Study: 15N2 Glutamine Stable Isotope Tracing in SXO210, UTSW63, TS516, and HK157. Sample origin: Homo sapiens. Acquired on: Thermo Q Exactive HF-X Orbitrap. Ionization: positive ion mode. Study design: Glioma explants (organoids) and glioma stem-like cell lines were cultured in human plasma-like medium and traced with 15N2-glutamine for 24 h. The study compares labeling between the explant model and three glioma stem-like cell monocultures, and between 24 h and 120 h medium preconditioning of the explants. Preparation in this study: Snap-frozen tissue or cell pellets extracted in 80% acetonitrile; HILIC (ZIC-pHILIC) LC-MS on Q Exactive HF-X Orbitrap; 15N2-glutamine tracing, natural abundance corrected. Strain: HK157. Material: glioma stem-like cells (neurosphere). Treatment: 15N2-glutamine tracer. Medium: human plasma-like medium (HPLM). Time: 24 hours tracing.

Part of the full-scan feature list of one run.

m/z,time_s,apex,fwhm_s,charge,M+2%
534.874,440,2.7e4,7,-,-
202.037,442,1.8e5,7,-,-
155.080,442,7.5e4,8,-,-
422.957,442,6.5e4,7,-,-
114.893,442,6.4e4,9,-,-
246.001,442,5.6e4,6,-,-
261.975,442,4.7e4,7,-,-
424.994,442,3.4e4,6,-,-
114.892,443,1.2e5,9,-,-
396.841,443,5.7e4,23,-,-
369.120,443,5.3e4,28,-,-
137.132,445,1.5e5,41,-,-
208.117,445,7.0e4,9,-,-
187.071,445,7.0e4,5,-,-
307.109,450,3.0e5,6,-,-
285.127,450,2.6e5,7,-,-
112.087,450,1.5e5,13,-,-
77.623,450,1.3e5,9,-,-
300.861,450,1.1e5,14,-,-
119.089,450,1.0e5,14,-,-
329.090,451,3.0e5,6,-,-
207.988,451,2.9e5,7,-,-
131.679,451,2.1e5,9,-,-
300.859,451,1.8e5,8,-,-
248.058,451,1.4e5,8,-,-
186.034,451,1.3e5,18,-,-
338.049,451,1.1e5,9,-,-
199.180,451,1.1e5,31,-,-
77.600,451,8.0e4,14,-,-
247.056,452,2.3e5,5,-,-
152.022,452,2.0e5,8,-,-
132.476,452,2.0e5,9,-,-
210.053,453,1.9e5,9,-,-
269.038,453,1.8e5,9,-,-
134.018,453,1.3e5,7,-,-
385.152,453,8.2e4,14,-,-
157.079,454,2.0e5,5,-,-
204.044,454,1.3e5,6,-,-
180.003,455,2.1e5,8,-,-
131.060,455,1.8e5,6,-,-
